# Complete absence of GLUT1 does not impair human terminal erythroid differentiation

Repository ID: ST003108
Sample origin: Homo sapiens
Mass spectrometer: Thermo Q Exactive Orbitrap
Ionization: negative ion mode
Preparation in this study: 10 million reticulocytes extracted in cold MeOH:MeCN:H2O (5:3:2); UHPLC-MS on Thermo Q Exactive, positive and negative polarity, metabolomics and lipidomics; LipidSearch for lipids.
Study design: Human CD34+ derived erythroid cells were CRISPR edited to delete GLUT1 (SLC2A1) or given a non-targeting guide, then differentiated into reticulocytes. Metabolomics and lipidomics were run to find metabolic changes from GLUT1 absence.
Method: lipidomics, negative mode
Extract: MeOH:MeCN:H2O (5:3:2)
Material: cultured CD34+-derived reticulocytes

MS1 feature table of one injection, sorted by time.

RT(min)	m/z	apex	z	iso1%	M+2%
2.67	197.9057	3.3e4	-	-	-
2.67	875.1454	3.1e4	1	79	-
2.67	594.1228	3.1e4	-	-	-
2.67	171.0653	2.6e4	-	-	-
2.67	235.1332	2.1e4	-	-	-
2.69	494.3605	1.9e5	-	-	-
2.69	666.4351	1.7e5	-	-	-
2.69	217.8776	1.7e5	-	-	-
2.69	256.2220	1.6e5	-	-	-
2.69	431.1947	1.6e5	-	-	-
2.69	432.1920	1.3e5	-	-	-
2.69	515.3737	1.2e5	-	-	-
2.69	426.3593	1.1e5	-	-	-
2.69	254.8118	1.1e5	-	-	-
2.69	171.8843	1.0e5	-	-	-
2.69	397.2438	7.9e4	-	-	-
2.69	532.3406	6.6e4	-	-	-
2.69	935.5509	5.8e4	-	-	-
2.69	599.4320	5.1e4	-	-	-
2.69	407.3276	4.4e4	-	-	-
2.69	1158.1686	4.1e4	-	-	-
2.69	922.6026	4.0e4	-	-	-
2.69	548.3353	3.8e4	-	-	-
2.69	267.0654	3.4e4	-	-	-
2.69	197.8514	3.0e4	-	-	-
2.69	411.3480	3.0e4	-	-	-
2.69	245.1027	2.9e4	-	-	-
2.69	221.0812	2.7e4	-	-	-
2.69	241.1441	2.7e4	-	-	-
2.69	211.9459	2.7e4	-	-	-
2.69	198.1128	2.3e4	-	-	-
2.69	213.1126	2.2e4	-	-	-
2.69	156.0654	2.0e4	-	-	-
2.69	180.8587	1.9e4	-	-	-
2.70	890.5764	1.6e5	-	-	-
2.70	491.3198	1.4e5	-	-	-
2.70	775.5605	1.0e5	-	-	-
2.70	950.5971	8.8e4	-	-	-
2.70	200.8582	8.0e4	-	-	-
2.70	856.4971	6.4e4	1	56	-
2.70	952.6100	4.8e4	-	-	-
2.70	852.5946	4.8e4	-	-	-
2.70	878.5755	4.7e4	-	-	-
2.70	910.6024	4.6e4	-	-	-
2.70	933.5365	3.6e4	-	-	-
2.70	748.4773	3.6e4	-	-	-
2.70	141.0657	3.5e4	-	-	-
2.70	522.3554	3.5e4	-	-	-
2.70	229.1080	3.4e4	-	-	-
2.70	286.1660	3.2e4	-	-	-
2.70	194.9051	2.9e4	-	-	-
2.70	145.0858	2.6e4	-	-	-
2.70	212.1037	2.6e4	-	-	-
2.70	163.8392	1.8e4	-	-	-
2.71	355.2853	2.0e5	1	28	-
2.71	923.5064	1.6e5	-	-	-
2.71	468.3013	1.5e5	-	-	-
2.71	550.2814	1.4e5	1	46	-
2.71	547.3067	9.1e4	-	-	-
2.71	773.5453	7.5e4	1	47	-
2.71	188.1284	3.8e4	-	-	-
2.71	201.8583	2.5e4	-	-	-
2.71	231.1347	2.4e4	-	-	-
2.71	187.1332	2.4e4	-	-	-
2.71	811.5322	2.2e4	-	-	-
2.71	236.1404	2.2e4	-	-	-
2.72	750.4931	1.7e5	1	45	-
2.72	761.5452	1.4e5	1	31	-
2.72	622.4091	1.2e5	-	-	-
2.72	277.1265	1.0e5	-	-	-
2.72	415.3066	9.4e4	-	-	-
2.72	461.2495	8.9e4	2	59	-
2.72	912.4934	8.5e4	-	-	-
2.72	620.3932	7.3e4	-	-	-
2.72	933.5900	4.4e4	-	-	-
2.72	564.3672	3.8e4	-	-	-
2.73	505.3359	2.0e5	1	38	-
2.73	605.4063	1.1e5	1	46	-
2.73	546.3179	9.4e4	-	-	-
2.73	299.0263	8.8e4	-	-	-
2.73	549.2923	8.6e4	-	-	-
2.73	709.4318	7.8e4	1	37	-
2.73	978.6282	5.8e4	1	63	-
2.73	239.2015	2.4e4	-	-	-
2.73	495.3691	1.5e5	1	29	-
2.73	891.5797	9.9e4	-	-	-
2.73	435.3480	6.8e4	-	-	-
2.73	834.5519	6.6e4	1	46	-
2.73	205.6355	6.5e4	-	-	-
2.73	951.6003	5.0e4	-	-	-
2.73	886.5450	4.9e4	-	-	-
2.73	417.3378	4.6e4	-	-	-
2.73	366.2263	4.2e4	-	-	-
2.73	182.9206	2.0e4	-	-	-
2.73	288.9956	1.8e4	-	-	-
2.74	431.3161	9.0e4	-	-	-
2.74	624.4245	5.0e4	-	-	-
2.74	145.0494	4.0e4	-	-	-
2.74	176.0820	2.2e4	-	-	-
2.75	932.5869	1.0e5	-	-	-
2.75	971.5059	9.4e4	1	53	-
2.75	282.2450	7.3e4	-	-	-
2.75	485.2493	6.7e4	2	53	-
2.75	467.3204	4.6e4	-	-	-
2.75	490.3301	3.2e4	-	-	-
2.76	590.3829	1.8e5	-	-	-
2.76	880.5924	1.5e5	-	-	-
2.76	637.4106	1.4e5	1	52	-
2.76	774.4439	1.2e5	1	43	-
2.76	947.5058	1.2e5	1	55	-
2.76	634.4091	1.1e5	-	-	-
2.76	473.2494	7.6e4	2	73	-
2.76	764.5086	7.5e4	-	-	-
2.76	893.5414	6.7e4	-	-	-
2.76	433.3324	6.2e4	-	-	-
2.76	749.2340	5.1e4	-	-	-
2.76	849.5174	4.6e4	-	-	-
2.76	770.3977	3.3e4	-	-	-
2.76	719.8892	3.2e4	2	105	-
2.76	885.4909	3.1e4	-	-	-
2.76	702.4702	3.0e4	-	-	-
2.76	367.3219	2.8e4	-	-	-
2.76	931.5731	2.6e4	-	-	-
2.76	403.3070	2.5e4	-	-	-
2.76	762.4937	2.2e4	-	-	-
2.76	211.1446	1.9e4	-	-	-
2.76	225.1240	1.9e4	-	-	-
2.76	934.6028	1.6e5	1	53	-
2.76	652.2471	1.5e5	1	44	25
2.76	416.3129	1.4e5	-	-	-
2.76	571.2405	1.4e5	1	42	-
2.76	353.3174	1.1e5	-	-	-
2.76	897.5812	7.9e4	1	86	28
2.76	820.5676	7.4e4	1	43	-
2.76	976.6117	5.8e4	-	-	-
2.76	960.6181	5.0e4	-	-	-
2.76	870.5511	4.3e4	1	46	-
2.76	353.3062	3.9e4	-	-	-
2.76	818.5188	3.2e4	-	-	-
2.76	673.2832	2.9e4	-	-	-
2.76	255.1239	2.1e4	-	-	-
2.77	399.0971	2.0e5	1	32	-
2.77	818.5555	1.4e5	1	51	-
2.77	243.1236	1.3e5	-	-	-
2.77	413.3067	5.0e4	-	-	-
2.77	613.4476	5.0e4	-	-	-
2.77	453.3950	4.8e4	-	-	-
2.77	443.1235	3.8e4	-	-	-
2.77	788.5086	3.3e4	-	-	-
2.77	329.1608	2.0e4	-	-	-
2.78	824.5086	1.2e5	1	50	-
2.78	427.3541	9.7e4	-	-	-
2.78	319.2642	9.0e4	-	-	-
2.78	930.5705	4.9e4	-	-	-
2.78	430.3285	3.8e4	-	-	-
2.79	423.3845	1.0e5	1	34	-
2.79	558.3647	6.2e4	-	-	-
2.79	478.3308	4.3e4	-	-	-
2.79	573.2388	2.7e4	-	-	-
2.79	355.0891	2.3e4	-	-	-
2.80	610.4092	2.1e5	1	33	11
2.80	596.2208	1.9e5	1	41	-
2.80	461.1163	1.2e5	1	29	-
2.80	704.4516	9.7e4	1	36	-
2.80	973.5217	9.1e4	1	54	-
2.80	351.2518	7.6e4	-	-	-
2.80	617.2577	5.8e4	-	-	-
2.80	962.6343	4.1e4	1	59	-
2.80	693.4828	4.1e4	-	-	-
2.80	678.4354	4.0e4	-	-	-
2.80	792.5386	3.4e4	-	-	-
2.80	728.4872	2.7e4	-	-	-
2.80	383.3532	2.6e4	-	-	-
2.81	415.3219	1.9e5	1	29	-
2.81	242.1760	1.2e5	-	-	-
2.81	486.2572	7.7e4	2	49	-
2.81	851.5377	6.4e4	-	-	-
2.81	386.3277	6.1e4	-	-	-
2.81	429.3372	3.1e4	-	-	-
2.81	997.5227	2.8e4	-	-	-
2.81	182.0088	1.6e4	-	-	-
2.81	666.4358	1.3e5	-	-	-
2.81	474.2571	9.9e4	-	-	-
2.81	860.5663	6.8e4	1	61	-
2.81	1480.8460	6.7e4	1	87	-
2.81	636.4252	4.4e4	-	-	-
2.81	774.4927	3.1e4	-	-	-
2.81	899.5038	2.1e4	-	-	-
2.82	475.3430	8.4e4	-	-	-
2.82	786.4935	4.9e4	-	-	-
2.82	716.4875	4.9e4	-	-	-
2.82	508.3397	4.4e4	-	-	-
2.82	341.3061	3.4e4	-	-	-
2.82	419.3532	3.2e4	-	-	-
2.82	159.0652	3.1e4	-	-	-
2.82	141.0909	1.9e4	-	-	-
2.83	559.3462	8.6e4	-	-	-
2.83	842.5192	7.9e4	-	-	-
2.83	921.6264	4.9e4	1	65	-
2.83	509.3304	4.5e4	-	-	-
2.83	830.5184	4.3e4	-	-	-
2.83	873.5176	3.1e4	-	-	-
2.83	904.5924	3.0e4	-	-	-
2.83	840.5029	2.7e4	-	-	-
2.83	761.4978	2.4e4	-	-	-
2.83	166.0394	2.2e4	-	-	-
2.83	879.6119	2.1e4	-	-	-
2.83	853.5453	2.0e4	-	-	-
2.83	437.4002	1.9e4	-	-	-
2.84	925.5214	1.8e5	1	47	-
2.84	949.5216	1.5e5	1	56	-
2.84	515.3743	9.4e4	-	-	-
2.84	427.2340	7.5e4	-	-	-
2.84	461.3487	7.4e4	-	-	-
2.84	441.1957	6.3e4	-	-	-
2.84	474.7588	6.1e4	-	-	-
2.84	832.5342	5.7e4	1	50	-
2.84	431.3530	4.9e4	-	-	-
2.84	315.0752	4.1e4	-	-	-
2.84	542.3695	3.4e4	-	-	-
2.84	299.0439	2.6e4	-	-	-
2.85	461.2497	1.5e5	2	41	-
2.85	508.3560	1.4e5	-	-	-
2.85	462.2573	1.2e5	2	47	-
2.85	507.3511	1.2e5	-	-	-
2.85	947.5063	9.1e4	-	-	-
2.85	975.5369	8.3e4	1	44	-
2.85	467.2865	7.5e4	-	-	-
2.85	775.5620	7.4e4	-	-	-
2.85	407.2653	7.1e4	-	-	-
2.85	1026.5806	6.1e4	1	52	-
2.85	720.8974	5.5e4	-	-	-
2.85	746.4984	4.9e4	-	-	-
2.85	627.4641	4.4e4	-	-	-
2.85	527.3954	3.7e4	-	-	-
2.85	731.4870	3.5e4	-	-	-
2.85	963.5847	3.3e4	-	-	-
2.85	692.4505	2.5e4	-	-	-
2.85	295.2643	2.0e5	1	25	-
2.85	445.3324	1.4e5	-	-	-
2.85	650.4410	9.8e4	1	42	-
2.85	409.3114	3.9e4	-	-	-
2.85	258.9004	3.6e4	-	-	-
2.85	776.5092	3.0e4	-	-	-
2.85	565.5205	2.4e4	-	-	-
2.87	746.4622	5.2e4	-	-	-
2.87	168.0017	3.2e4	-	-	-
2.87	849.5226	2.7e4	-	-	-
2.87	773.5175	2.4e4	-	-	-
2.87	144.8652	9.5e4	-	-	-
2.87	395.2439	8.4e4	-	-	-
2.87	219.8749	5.8e4	-	-	-
2.87	534.3560	5.3e4	-	-	-
2.87	301.1446	3.0e4	-	-	-
2.87	143.9903	3.0e4	-	-	-
2.87	369.3375	3.0e4	-	-	-
2.87	857.5230	2.8e4	-	-	-
2.87	687.4601	2.7e4	-	-	-
2.87	711.5430	2.6e4	-	-	-
2.87	227.1285	2.3e4	-	-	-
2.87	259.1183	2.0e4	-	-	-
2.87	257.1031	1.9e4	-	-	-
2.88	216.8799	1.3e5	-	-	-
2.88	470.2610	1.3e5	1	34	-
2.88	577.2303	1.0e5	-	-	-
2.88	192.8556	9.9e4	-	-	-
2.88	1015.6168	9.4e4	-	-	-
2.88	459.3482	8.0e4	-	-	-
2.88	218.8760	7.8e4	-	-	-
2.88	895.5153	6.5e4	-	-	-
2.88	543.2594	6.1e4	-	-	-
2.88	943.5691	6.1e4	-	-	-
2.88	503.1268	5.4e4	-	-	-
2.88	163.8393	5.1e4	-	-	-
2.88	165.8364	4.9e4	-	-	-
2.88	170.8323	4.7e4	-	-	-
2.88	473.2834	4.5e4	-	-	-
2.88	197.9058	3.2e4	-	-	-
2.88	421.3325	2.9e4	-	-	-
2.88	221.1543	2.8e4	-	-	-
2.88	267.0656	2.8e4	-	-	-
2.88	220.8725	2.7e4	-	-	-
2.88	438.1767	2.7e4	-	-	-
2.88	243.1601	2.6e4	-	-	-
2.88	443.2440	2.6e4	-	-	-
2.88	299.1500	2.3e4	-	-	-
2.89	190.8585	1.4e5	-	-	-
2.89	156.9800	1.3e5	-	-	-
2.89	1019.5202	1.1e5	-	-	-
2.89	814.5244	9.9e4	1	57	-
2.89	393.2777	5.6e4	-	-	-
2.89	219.9772	3.2e4	-	-	-
2.89	297.1530	2.8e4	-	-	-
2.89	395.3529	2.6e4	-	-	-
2.90	381.2410	2.1e5	-	-	-
2.90	949.5223	1.9e5	1	51	-
2.90	916.5924	1.7e5	1	56	-
2.90	173.0809	1.5e5	-	-	-
2.90	951.5356	1.4e5	1	43	-
2.90	459.2262	1.4e5	-	-	-
2.90	460.2246	1.3e5	-	-	-
2.90	900.5975	1.3e5	1	60	-
2.90	341.2233	1.2e5	-	-	-
2.90	200.1315	1.1e5	-	-	-
2.90	475.2652	9.6e4	2	57	-
2.90	463.3457	9.6e4	-	-	-
2.90	389.2796	9.5e4	-	-	-
2.90	247.8922	7.1e4	-	-	-
2.90	211.1698	4.2e4	-	-	-
2.90	850.5265	4.0e4	-	-	-
2.90	245.1028	4.0e4	-	-	-
2.90	189.8607	3.6e4	-	-	-
2.90	801.5783	3.6e4	-	-	-
2.90	225.9261	3.3e4	-	-	-
2.90	215.1283	3.2e4	-	-	-
2.90	329.1609	3.2e4	-	-	-
2.90	125.0707	3.0e4	-	-	-
2.90	271.1187	2.8e4	-	-	-
2.90	919.5609	2.8e4	-	-	-
2.90	231.1348	2.6e4	-	-	-
2.90	171.0654	2.4e4	-	-	-
2.91	1010.5850	1.9e5	1	58	-
2.91	872.5663	1.8e5	1	49	-
2.91	854.5552	1.7e5	1	54	-
2.91	947.5900	1.6e5	1	58	-
2.91	351.2515	1.5e5	-	-	-
2.91	816.5394	1.4e5	1	46	-
2.91	463.3795	1.3e5	-	-	-
2.91	447.2705	1.2e5	-	-	-
2.91	454.3901	1.2e5	-	-	-
2.91	282.7696	9.1e4	-	-	-
2.91	277.1262	9.0e4	-	-	-
2.91	898.5822	7.6e4	1	42	-
2.91	1107.5711	7.5e4	1	65	-
2.91	557.4215	7.2e4	-	-	-
2.91	877.5501	6.7e4	1	79	-
2.91	812.5083	5.4e4	-	-	-
2.91	942.6082	3.5e4	-	-	-
2.91	170.0813	3.3e4	-	-	-
2.91	373.0452	3.2e4	-	-	-
2.91	241.1444	2.8e4	-	-	-
2.91	131.0701	2.6e4	-	-	-
2.92	901.5453	1.4e5	1	53	-
2.92	529.3902	1.1e5	1	40	-
2.92	417.3378	7.2e4	-	-	-
2.92	788.5449	6.4e4	-	-	-
2.92	1001.5523	5.6e4	-	-	-
2.92	800.5085	5.2e4	-	-	-
2.92	788.5049	4.3e4	-	-	-
2.92	946.6381	4.3e4	-	-	-
2.92	843.5225	3.9e4	-	-	-
2.92	267.2332	3.1e4	-	-	-
2.92	468.2893	2.6e4	-	-	-
2.92	211.1446	2.4e4	-	-	-
2.93	804.5387	1.9e5	1	39	-
2.93	752.4878	1.9e5	1	53	-
2.93	824.5090	1.8e5	1	60	-
2.93	927.5351	1.6e5	1	47	-
2.93	879.5681	1.6e5	1	68	27
2.93	818.5551	1.5e5	-	-	-
2.93	860.5655	1.2e5	1	57	-
2.93	778.5029	1.2e5	1	46	-
2.93	977.5530	7.8e4	1	55	-
2.93	786.5294	6.5e4	-	-	-
2.93	864.5905	5.6e4	-	-	-
2.93	901.6648	4.7e4	-	-	-
2.93	199.0969	4.1e4	-	-	-
2.93	500.2721	3.6e4	-	-	-
2.94	462.2572	1.5e5	2	43	-
2.94	463.2652	1.1e5	-	-	-
2.94	479.3741	7.8e4	-	-	-
2.94	776.5106	7.6e4	-	-	-
2.94	844.5343	6.7e4	1	38	-
2.94	474.3626	5.2e4	-	-	-
2.94	488.2730	4.9e4	-	-	-
2.94	702.4727	4.1e4	-	-	-
2.95	828.5391	2.0e5	1	49	-
2.95	383.3531	6.4e4	-	-	-
2.95	1150.6947	4.0e4	-	-	-
2.95	310.2753	1.5e5	-	-	-
2.95	721.5143	6.8e4	-	-	-
2.95	852.5443	6.1e4	-	-	-
2.95	944.6237	4.8e4	1	66	-
2.95	903.5585	4.8e4	-	-	-
2.95	176.0821	2.5e4	-	-	-
2.95	851.5275	1.9e4	-	-	-
2.96	634.2365	1.3e5	1	44	-
2.96	749.5459	1.2e5	1	39	-
2.96	958.6009	6.5e4	1	65	-
2.96	631.2620	5.4e4	-	-	-
2.96	476.2726	4.7e4	-	-	-
2.96	495.4422	4.5e4	-	-	-
2.96	791.4878	3.4e4	-	-	-
2.97	664.4568	1.1e5	1	46	-
2.97	587.4319	9.2e4	1	37	-
2.97	834.5348	5.4e4	-	-	-
2.97	770.5354	4.4e4	1	71	-
2.97	255.2275	3.5e4	-	-	-
2.97	299.0439	2.8e4	-	-	-
2.97	270.2155	2.2e4	-	-	-
